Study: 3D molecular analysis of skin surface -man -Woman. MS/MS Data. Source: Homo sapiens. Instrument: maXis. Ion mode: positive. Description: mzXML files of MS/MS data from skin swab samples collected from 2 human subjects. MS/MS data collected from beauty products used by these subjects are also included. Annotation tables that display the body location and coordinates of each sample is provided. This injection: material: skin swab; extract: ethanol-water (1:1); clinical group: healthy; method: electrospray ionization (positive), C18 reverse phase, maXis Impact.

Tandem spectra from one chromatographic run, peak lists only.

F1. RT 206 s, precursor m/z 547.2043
Dominant (over 20%): 161.1033; 183.0306; 218.9959; 237.0829; 267.1605; 271.8441; 279.0517; 285.0819; 291.1154; 303.1259; 307.1519; 337.1223; 348.1041; 545.1973

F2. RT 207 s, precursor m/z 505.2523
Dominant (over 20%): 109.1037; 146.0617; 167.0252; 175.1523; 211.1670; 212.1695; 216.1569; 251.1341; 260.0657; 267.1522; 268.0834; 286.6938; 324.1449; 343.0979

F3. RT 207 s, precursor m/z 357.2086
Dominant (over 20%): 85.9566; 228.1375; 228.1796; 250.1527; 251.1719; 298.0808; 310.0855; 321.2025; 335.0716; 337.1625; 339.1865; 347.6734; 355.1754; 357.2140

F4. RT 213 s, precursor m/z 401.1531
Dominant (over 20%): 125.1261; 127.1267; 167.0753; 205.0802; 217.0852; 247.0945; 270.1179; 284.0796; 298.1637; 315.0827; 321.1031; 372.1612; 383.1600; 399.1937

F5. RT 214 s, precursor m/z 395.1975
Dominant (over 20%): 118.0685; 121.1025; 121.9649; 135.0838; 211.1014; 231.2055; 233.1586; 245.1431; 253.1508; 323.1818; 328.1748; 333.1621; 358.8589; 393.1940

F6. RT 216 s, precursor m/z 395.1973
Dominant (over 20%): 109.1037; 195.0979; 211.0942; 216.1042; 237.7545; 291.1697; 299.2079; 329.0835; 365.4373; 384.7986; 386.4323; 392.6839; 393.1888; 393.2231

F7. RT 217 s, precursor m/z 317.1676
Dominant (over 20%): 107.0497; 133.0631; 187.1127
Intermediate (5 to 20%): 98.9724; 106.9976; 108.0541; 130.0378; 181.1265; 191.1049; 242.1045; 281.0901; 283.1494; 297.1846; 315.1670

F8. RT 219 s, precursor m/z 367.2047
Dominant (over 20%): 365.1345; 365.1925; 367.2077
Intermediate (5 to 20%): 126.0965; 160.1324; 183.0983; 185.7959; 211.0870; 248.8404; 266.1321; 298.8756; 301.1371; 310.1701; 327.1049

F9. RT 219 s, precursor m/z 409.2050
Dominant (over 20%): 149.0574; 167.0667; 192.0743; 251.1377; 313.1462; 338.1359; 363.1549; 373.2217; 389.0864; 397.1286; 397.6722; 407.1689; 407.2051; 407.7009

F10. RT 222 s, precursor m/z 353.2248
Dominant (over 20%): 294.1459; 351.1750; 351.2107; 353.2281
Intermediate (5 to 20%): 107.0903; 111.0814; 119.0871; 127.9898; 193.1238; 210.0817; 287.8748; 309.1017; 319.1514; 351.1076

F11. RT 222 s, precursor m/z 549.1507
Dominant (over 20%): 122.0307; 173.1301; 200.0611; 307.0859; 307.1522; 309.1297; 319.0768; 337.1080; 365.1866; 504.8302; 547.2253; 549.1519
Intermediate (5 to 20%): 190.0521; 279.1517

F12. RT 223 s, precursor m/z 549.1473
Dominant (over 20%): 145.1036; 149.0743; 259.9472; 280.1635; 289.1460; 310.1664; 337.1082; 337.1974; 338.1122; 351.1934; 461.1097; 499.7628; 520.1402; 526.6241

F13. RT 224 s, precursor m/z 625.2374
Dominant (over 20%): 123.0486; 181.0506; 199.0545; 229.0977; 265.1438; 267.1362; 281.0738; 351.1581; 358.0221; 367.2167; 405.1086; 507.6783; 510.1973; 521.6756

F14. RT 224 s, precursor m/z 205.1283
Dominant (over 20%): 184.0986; 205.1307
Intermediate (5 to 20%): 119.0871; 163.0240; 163.0697; 163.9962; 178.1165; 179.1259; 186.9587; 203.0960

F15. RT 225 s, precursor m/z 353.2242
Dominant (over 20%): 262.8172; 282.0286; 282.9117; 293.1803; 335.2246; 351.1787; 351.2393; 353.2271
Intermediate (5 to 20%): 126.9021; 202.8208; 221.1157; 226.1098; 247.0554; 267.0806

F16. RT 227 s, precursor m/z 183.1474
Dominant (over 20%): 107.9445; 125.0924; 125.9911; 127.0881; 139.0376; 141.9633; 156.1363; 157.1427; 165.0962; 173.0537; 183.1465
Intermediate (5 to 20%): 114.0310; 141.0608

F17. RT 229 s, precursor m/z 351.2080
Dominant (over 20%): 102.9802; 146.0930; 205.0948; 205.1632; 251.1689; 259.1678; 264.1257; 266.1220; 298.1497; 305.0766; 307.0857; 333.2080; 335.7242; 349.1649

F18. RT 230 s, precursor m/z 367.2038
Dominant (over 20%): 251.1246; 365.1364; 365.1930; 367.2089
Intermediate (5 to 20%): 147.9539; 152.1202; 181.0599; 207.0993; 209.2375; 235.1332; 254.1843; 309.1660; 311.1735; 353.3305

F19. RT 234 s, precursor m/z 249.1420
Dominant (over 20%): 247.1281; 249.1454
Intermediate (5 to 20%): 109.1098; 153.0983; 158.1259; 168.0348; 176.0726; 180.0884; 185.0500; 193.0597; 216.1040; 223.0880; 232.0742; 246.9719

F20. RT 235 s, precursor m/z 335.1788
Dominant (over 20%): 150.0671; 187.9338; 251.1148; 268.1124; 310.9654; 333.1646; 335.1795
Intermediate (5 to 20%): 115.0150; 175.0573; 197.1324; 217.1615; 231.9408; 324.1194; 333.3065

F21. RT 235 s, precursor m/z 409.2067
Dominant (over 20%): 195.0616; 201.1008; 209.1159; 246.1593; 251.1211; 327.0931; 335.1076; 340.6538; 381.1913; 387.1207; 389.1943; 393.2075; 407.2051; 407.2455

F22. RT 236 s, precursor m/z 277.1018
Dominant (over 20%): 111.0812; 115.0513; 141.0727; 145.1033; 157.8732; 181.0566; 181.1236; 211.9924; 227.9389; 231.0566; 259.1130; 262.1430; 275.1089; 277.1049

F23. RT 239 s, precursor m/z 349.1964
Dominant (over 20%): 121.0630; 177.0462; 190.1673; 200.0470; 201.0928; 211.1533; 222.2331; 224.1093; 228.1227; 235.1191; 279.1317; 294.2073; 342.6817; 349.1978

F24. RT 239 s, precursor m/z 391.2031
Dominant (over 20%): 154.9017; 185.1019; 214.0816; 233.0733; 237.1475; 247.1039; 255.0892; 280.1469; 293.2079; 311.1486; 360.1454; 372.1623; 375.2300; 388.0934

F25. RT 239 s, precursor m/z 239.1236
Dominant (over 20%): 98.0637; 111.8905; 145.1036; 163.9783; 194.9425; 209.0732; 227.1077; 229.1158; 237.1149; 237.1472
Intermediate (5 to 20%): 112.0421; 125.0570; 195.1371; 223.2002

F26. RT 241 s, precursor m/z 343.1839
Dominant (over 20%): 105.0387; 125.0592; 163.0760; 164.0851; 181.0490; 187.1125; 191.1400; 216.9859; 233.0792; 249.1509; 291.1935; 305.1877; 323.1566; 340.0888

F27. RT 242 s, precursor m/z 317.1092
Dominant (over 20%): 105.0317; 106.0730; 107.0476; 147.1170; 158.9956; 185.0392; 194.0234; 204.8551; 212.1084; 259.1450; 269.1367; 291.0449; 294.0838; 308.1639

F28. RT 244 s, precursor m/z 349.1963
Dominant (over 20%): 233.1065; 261.8920; 349.1980
Intermediate (5 to 20%): 100.9383; 121.0651; 128.9823; 148.9940; 169.0583; 190.1369; 209.1306; 249.1509; 280.3098; 310.1135; 310.1590

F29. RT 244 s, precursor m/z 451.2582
Dominant (over 20%): 222.1558; 448.0985; 449.2015; 449.2406; 451.2629
Intermediate (5 to 20%): 187.0892; 198.0671; 277.1465; 279.1647; 359.2316; 391.2558; 430.1071; 433.2352; 435.2200

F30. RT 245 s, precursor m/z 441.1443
Dominant (over 20%): 441.1466
Intermediate (5 to 20%): 139.1082; 181.0515; 223.1329; 263.0852; 269.1534; 293.1293; 320.2295; 337.3234; 343.1127; 349.2637; 420.1273; 423.2212; 439.2382

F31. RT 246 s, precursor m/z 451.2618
Dominant (over 20%): 101.0564; 153.0444; 173.1326; 185.0828; 197.1216; 203.1129; 213.0853; 265.1406; 415.2298; 435.2754; 440.9106; 448.2293; 448.2799; 449.2601

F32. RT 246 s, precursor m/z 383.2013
Dominant (over 20%): 101.0604; 123.0419; 147.0761; 181.0649; 186.0128; 193.0877; 196.9791; 199.0235; 269.0653; 328.1744; 329.8170; 365.2000; 381.1877; 383.2055

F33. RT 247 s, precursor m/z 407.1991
Dominant (over 20%): 304.1217; 405.2217; 407.2041
Intermediate (5 to 20%): 123.0421; 135.0746; 154.9241; 195.1261; 204.1527; 295.1642; 325.1101; 329.1419; 379.0737; 401.1846; 405.1855

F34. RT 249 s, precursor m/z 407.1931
Dominant (over 20%): 183.1251; 189.0903; 209.1107; 227.1228; 235.1259; 247.1353; 251.1264; 288.1958; 312.1396; 368.6867; 391.0044; 391.2524; 405.1914; 405.6738

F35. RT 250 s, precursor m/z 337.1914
Dominant (over 20%): 113.0769; 147.0835; 167.1025; 177.0912; 205.0893; 255.0861; 268.1749; 273.8367; 280.2869; 311.1943; 320.1763; 331.1342; 335.1847; 335.2272

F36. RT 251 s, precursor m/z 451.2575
Dominant (over 20%): 134.1139; 163.0723; 243.1061; 245.1474; 296.0161; 333.1707; 381.1222; 437.7154; 439.1991; 439.7832; 442.9108; 449.2116; 449.2502; 451.2632

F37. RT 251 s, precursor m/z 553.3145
Dominant (over 20%): 161.0554; 165.0992; 181.0463; 197.1189; 209.0444; 226.0652; 267.1167; 277.1368; 282.0790; 460.1699; 515.1365; 551.2817; 551.3188; 553.3148

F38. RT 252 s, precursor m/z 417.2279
Dominant (over 20%): 190.0740; 192.1155; 205.0847; 245.1336; 247.1008; 265.0963; 283.1565; 344.1128; 349.1077; 387.1216; 388.0974; 401.1544; 415.1807; 415.2503

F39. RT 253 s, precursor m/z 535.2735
Dominant (over 20%): 179.9153; 195.8551; 233.1128; 261.1069; 265.0939; 289.1460; 320.6964; 324.1703; 337.1116; 345.1436; 476.2766; 477.2805; 491.2079; 533.1923

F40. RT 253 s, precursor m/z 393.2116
Dominant (over 20%): 122.1077; 163.0647; 171.1273; 194.1208; 238.1232; 263.0014; 268.1293; 281.1772; 291.1615; 309.1437; 375.2112; 376.1649; 391.1754; 391.2075

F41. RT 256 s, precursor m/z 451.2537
Dominant (over 20%): 125.0970; 163.1052; 173.1299; 261.0970; 262.8688; 277.1830; 279.1413; 290.9015; 334.0995; 387.1643; 420.7719; 443.8449; 449.2040; 449.2478

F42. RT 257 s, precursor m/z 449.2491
Dominant (over 20%): 85.9585; 161.0604; 163.0392; 195.1036; 221.1129; 239.9232; 276.1502; 279.1516; 343.1791; 402.1175; 444.4324; 447.1998; 447.2542; 449.2454

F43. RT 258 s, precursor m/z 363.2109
Dominant (over 20%): 105.0324; 135.0490; 158.0961; 219.0961; 253.0936; 259.1487; 262.1885; 297.0990; 307.1939; 309.2555; 338.2013; 361.1513; 361.1945; 363.2141

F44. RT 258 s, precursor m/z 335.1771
Dominant (over 20%): 118.0014; 127.0771; 133.0924; 167.0704; 223.0913; 265.1100; 267.0449; 271.1391; 280.2533; 297.2087; 299.1643; 326.7373; 333.1671; 333.2041

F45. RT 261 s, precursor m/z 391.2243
Dominant (over 20%): 102.0674; 115.1456; 122.0704; 146.0811; 186.0727; 213.1217; 217.1418; 245.1365; 355.2169; 359.1115; 367.1253; 373.2262; 374.2307; 389.1937

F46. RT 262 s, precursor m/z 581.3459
Dominant (over 20%): 125.1008; 154.9315; 175.0472; 225.8917; 265.9567; 337.1071; 351.2420; 357.1566; 381.2117; 394.2423; 474.6796; 501.2547; 573.9614; 579.3527

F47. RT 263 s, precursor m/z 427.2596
Dominant (over 20%): 104.9957; 197.0965; 241.8261; 251.1659; 255.0161; 257.1852; 295.1059; 314.1611; 343.0945; 346.0872; 351.2195; 409.1819; 425.2101; 425.2646

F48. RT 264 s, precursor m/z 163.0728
Dominant (over 20%): 105.0059; 105.0347; 118.0403; 128.0551; 139.9876; 142.0130; 143.9932; 145.1036; 152.0759; 161.1034
Intermediate (5 to 20%): 153.8457

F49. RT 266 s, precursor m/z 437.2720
Dominant (over 20%): 135.0790; 147.0399; 173.0959; 201.0870; 209.0803; 276.1336; 278.0420; 377.2386; 392.1896; 393.2664; 435.2313; 435.2710
Intermediate (5 to 20%): 234.0831; 419.2302

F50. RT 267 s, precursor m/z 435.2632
Dominant (over 20%): 433.2290; 435.2690
Intermediate (5 to 20%): 150.0943; 207.1466; 265.1263; 306.1379; 325.1600; 331.1414; 377.2349; 380.2367; 415.2285; 417.2345; 419.2752; 433.2581

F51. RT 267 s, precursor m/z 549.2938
Dominant (over 20%): 95.1024; 143.0776; 211.0694; 255.2036; 266.1416; 305.1636; 395.2271; 487.2229; 514.1475; 520.6668; 529.1758; 536.7665; 547.2869; 549.2991

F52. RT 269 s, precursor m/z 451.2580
Dominant (over 20%): 449.2608; 451.2631
Intermediate (5 to 20%): 123.0397; 226.0620; 245.1334; 251.0931; 261.1173; 289.1525; 309.1714; 336.1801; 341.0868; 394.3920; 433.2791; 434.3154

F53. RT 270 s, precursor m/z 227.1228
Dominant (over 20%): 95.0868; 122.0724; 151.1127; 156.0457; 173.1824; 185.0937; 199.1303; 206.1108; 208.1704; 209.0817; 209.1566; 215.1253; 225.1532; 227.1245

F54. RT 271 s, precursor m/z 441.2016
Dominant (over 20%): 183.1116; 189.1367; 203.0761; 203.9706; 221.1574; 254.8572; 256.1298; 261.1090; 303.0620; 379.6587; 407.2487; 417.1831; 438.2484; 439.2782

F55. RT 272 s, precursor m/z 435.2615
Dominant (over 20%): 111.0814; 151.9826; 221.0863; 227.1347; 319.1777; 326.2053; 396.6965; 401.2419; 402.2297; 417.2779; 419.2549; 429.9920; 433.2171; 433.2429

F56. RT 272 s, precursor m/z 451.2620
Dominant (over 20%): 449.2494; 451.2687
Intermediate (5 to 20%): 109.0726; 143.1252; 179.1126; 228.1377; 261.1038; 303.1226; 354.9556; 416.2852; 431.1897; 442.2031; 448.1705; 449.2358

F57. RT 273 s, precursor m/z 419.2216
Dominant (over 20%): 91.8999; 92.0622; 125.0959; 173.0645; 191.0630; 213.1146; 227.1275; 231.1242; 245.1365; 261.1078; 372.1567; 385.1071; 396.0696; 401.2184

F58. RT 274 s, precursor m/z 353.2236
Dominant (over 20%): 87.0673; 109.0081; 111.0835; 154.9759; 167.1487; 181.1157; 189.8791; 191.1098; 278.0320; 309.1715; 310.2608; 317.1757; 336.6620; 351.2132

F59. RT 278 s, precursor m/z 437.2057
Dominant (over 20%): 135.0907; 275.1623; 277.1468; 327.1731; 363.2191; 435.2690; 437.2048
Intermediate (5 to 20%): 161.1009; 169.0817; 189.1258; 244.9187; 297.1712; 337.2213; 339.1319

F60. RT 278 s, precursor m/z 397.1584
Dominant (over 20%): 118.9069; 123.0398; 143.1110; 147.0425; 162.0648; 199.0602; 223.1361; 246.1162; 256.1680; 342.0925; 382.2304; 395.2445; 395.2812; 397.1638

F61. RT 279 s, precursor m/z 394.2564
Dominant (over 20%): 97.1180; 122.1011; 153.0888; 172.0868; 175.0449; 189.0519; 199.1304; 209.1135; 231.1418; 245.1172; 348.8773; 357.3822; 389.3060; 392.2529

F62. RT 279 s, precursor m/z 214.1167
Dominant (over 20%): 134.1069; 153.0272; 174.0741; 195.1453; 212.1435

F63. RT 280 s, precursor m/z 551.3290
Dominant (over 20%): 125.0036; 148.0868; 221.1099; 226.9577; 264.1290; 287.1187; 290.1993; 333.1944; 359.1941; 393.2129; 435.5317; 520.6394; 549.3141; 549.3805

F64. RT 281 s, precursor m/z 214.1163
Dominant (over 20%): 131.0840; 151.1053; 195.1397; 197.0237; 214.1184
Intermediate (5 to 20%): 116.1342; 151.1225; 179.2136; 196.1502

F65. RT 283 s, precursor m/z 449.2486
Dominant (over 20%): 171.1063; 190.1013; 225.8645; 227.1316; 237.1595; 343.2527; 365.1635; 391.0591; 414.4230; 419.1731; 419.2342; 433.2707; 447.2709; 449.2524

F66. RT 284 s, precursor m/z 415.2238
Dominant (over 20%): 118.0186; 125.1000; 133.9847; 136.0778; 180.0726; 191.0767; 220.1490; 227.1296; 233.0761; 261.1098; 301.1343; 315.1634; 326.1582; 367.1781

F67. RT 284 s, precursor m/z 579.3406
Dominant (over 20%): 105.0690; 159.8501; 267.1576; 309.1592; 321.2024; 345.2098; 379.2070; 548.6542; 558.3611; 560.3335; 563.3764; 563.9056; 577.3247; 579.3413

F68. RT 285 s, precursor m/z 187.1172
Dominant (over 20%): 109.1016; 129.0705; 145.1107; 151.1103; 162.0394; 163.1142; 171.1011

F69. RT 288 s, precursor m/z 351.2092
Dominant (over 20%): 136.1220; 253.1537; 303.0914; 305.1705; 349.1981; 351.2126
Intermediate (5 to 20%): 134.0724; 167.0690; 207.0921; 251.1311; 278.0819; 303.1815; 332.2107; 349.2675

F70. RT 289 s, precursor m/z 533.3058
Dominant (over 20%): 181.0730; 203.0733; 261.0931; 261.1172; 281.0870; 333.1702; 345.1546; 358.2065; 375.2080; 446.2049; 459.2608; 524.2927; 531.2607; 531.3035

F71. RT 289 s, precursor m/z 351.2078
Dominant (over 20%): 95.0518; 153.0714; 165.0581; 211.1039; 215.0931; 223.1358; 240.0988; 287.1355; 293.1939; 333.1896; 335.7933; 349.1531; 349.1977; 349.2822

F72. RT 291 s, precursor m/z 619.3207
Dominant (over 20%): 131.0840; 139.0753; 153.0862; 157.0617; 200.0835; 209.0441; 239.1253; 261.1743; 313.0964; 333.1636; 337.2320; 372.2183; 445.2509; 616.2984

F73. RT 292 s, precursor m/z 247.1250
Dominant (over 20%): 96.0539; 220.1344; 227.1888; 247.1286
Intermediate (5 to 20%): 77.9272; 134.9912; 135.0490; 203.0024; 245.0744

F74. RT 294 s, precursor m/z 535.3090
Dominant (over 20%): 127.9201; 217.1240; 258.1534; 265.1330; 289.1800; 291.1498; 293.1286; 319.1053; 331.2177; 385.1468; 501.3172; 512.1641; 532.3814; 533.3071

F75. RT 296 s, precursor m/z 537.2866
Dominant (over 20%): 174.1083; 393.7719; 437.2282; 535.2621; 535.3207; 535.3923
Intermediate (5 to 20%): 95.0500; 123.0442; 257.0384; 331.2211; 360.0661; 369.1911; 461.2250; 495.8062

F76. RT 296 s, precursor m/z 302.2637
Dominant (over 20%): 200.2038; 266.2505; 267.2493
Intermediate (5 to 20%): 97.1042; 106.0649; 125.0948; 131.9628; 137.0636; 182.1620; 183.1734; 193.1292; 236.2381; 248.0965; 302.2672

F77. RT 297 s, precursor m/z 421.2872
Dominant (over 20%): 182.1029; 193.1264; 238.0954; 276.1568; 307.1903; 349.1501; 419.2317; 419.2658; 419.3199; 419.3565; 421.2921
Intermediate (5 to 20%): 245.8101; 369.9447; 379.1506

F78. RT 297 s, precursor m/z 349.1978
Dominant (over 20%): 119.0783; 145.1586; 171.1037; 296.9823; 299.1023; 301.0469; 309.1190; 333.2234; 334.2488; 336.2020; 346.2758; 347.1856; 347.2182; 349.2017

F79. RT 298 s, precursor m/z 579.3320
Dominant (over 20%): 157.1040; 173.0905; 189.1337; 283.1508; 291.1458; 293.1700; 321.2201; 336.1781; 338.2047; 366.1299; 403.2354; 505.7198; 547.3309; 577.3357

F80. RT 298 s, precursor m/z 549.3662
Dominant (over 20%): 107.0490; 111.8461; 143.1060; 191.1014; 241.0402; 249.1382; 277.0834; 305.1667; 337.0984; 475.0735; 501.2538; 533.3314; 547.2956; 547.3514

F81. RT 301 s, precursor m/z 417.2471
Dominant (over 20%): 154.9958; 157.0868; 229.1473; 245.1430; 275.0732; 277.1733; 281.1005; 307.1312; 369.2179; 385.2911; 398.9430; 399.2385; 399.2809; 405.2208

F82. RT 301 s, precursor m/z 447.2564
Dominant (over 20%): 93.0676; 193.1182; 228.1407; 235.1350; 239.1285; 249.1480; 259.1648; 303.0568; 355.0681; 355.1844; 395.7334; 427.2395; 443.2669; 445.2199

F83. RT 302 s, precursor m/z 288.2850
Dominant (over 20%): 106.0301; 106.0889; 137.0827; 156.0655; 175.9830; 193.9570; 229.0734; 231.0599; 245.0711; 245.1926; 250.1447; 270.3334; 282.0353; 286.2878

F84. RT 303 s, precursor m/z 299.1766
Dominant (over 20%): 240.2301; 299.1809
Intermediate (5 to 20%): 116.0334; 137.0569; 158.8701; 214.1307; 241.2410; 257.2741; 266.7292; 279.2277; 284.2589; 288.9255; 297.1020; 297.2514

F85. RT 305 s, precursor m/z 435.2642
Dominant (over 20%): 106.0444; 205.1204; 205.7708; 209.0759; 261.1485; 285.0886; 327.2267; 357.3668; 365.1330; 415.2662; 417.2600; 417.3047; 433.1968; 433.2637

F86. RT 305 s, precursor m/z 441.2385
Dominant (over 20%): 125.0948; 229.0885; 245.0680; 266.1739; 281.1536; 333.9832; 373.1942; 387.2544; 418.6801; 421.3396; 433.8882; 434.7012; 434.7593; 439.2274

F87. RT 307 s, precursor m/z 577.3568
Dominant (over 20%): 291.1530; 299.8293; 307.1556; 337.0999; 367.2128; 396.1967; 404.1837; 456.1865; 473.2495; 498.3045; 521.3171; 561.3758; 565.2068; 575.3208

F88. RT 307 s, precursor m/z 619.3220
Dominant (over 20%): 145.1036; 227.1206; 235.1502; 306.2529; 320.2475; 347.6737; 415.2503; 460.2681; 463.5576; 584.3185; 602.3168; 617.2548; 617.3292; 617.3746

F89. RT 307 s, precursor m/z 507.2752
Dominant (over 20%): 95.0480; 142.0154; 192.0797; 275.1986; 283.0894; 294.1629; 309.1577; 323.6652; 337.1810; 374.7379; 488.3316; 505.2675; 505.3191; 507.2729

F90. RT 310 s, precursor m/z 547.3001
Dominant (over 20%): 155.1295; 243.1051; 261.1195; 317.2871; 338.2713; 344.8587; 387.2388; 449.2115; 511.2652; 511.2971; 526.8019; 529.2853; 545.3069; 547.2933

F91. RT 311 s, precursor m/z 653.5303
Dominant (over 20%): 195.1843; 261.1068; 311.0186; 313.1811; 336.2131; 337.0994; 337.2175; 338.2647; 339.2653; 344.1902; 385.3261; 413.2571; 415.2502; 651.3596
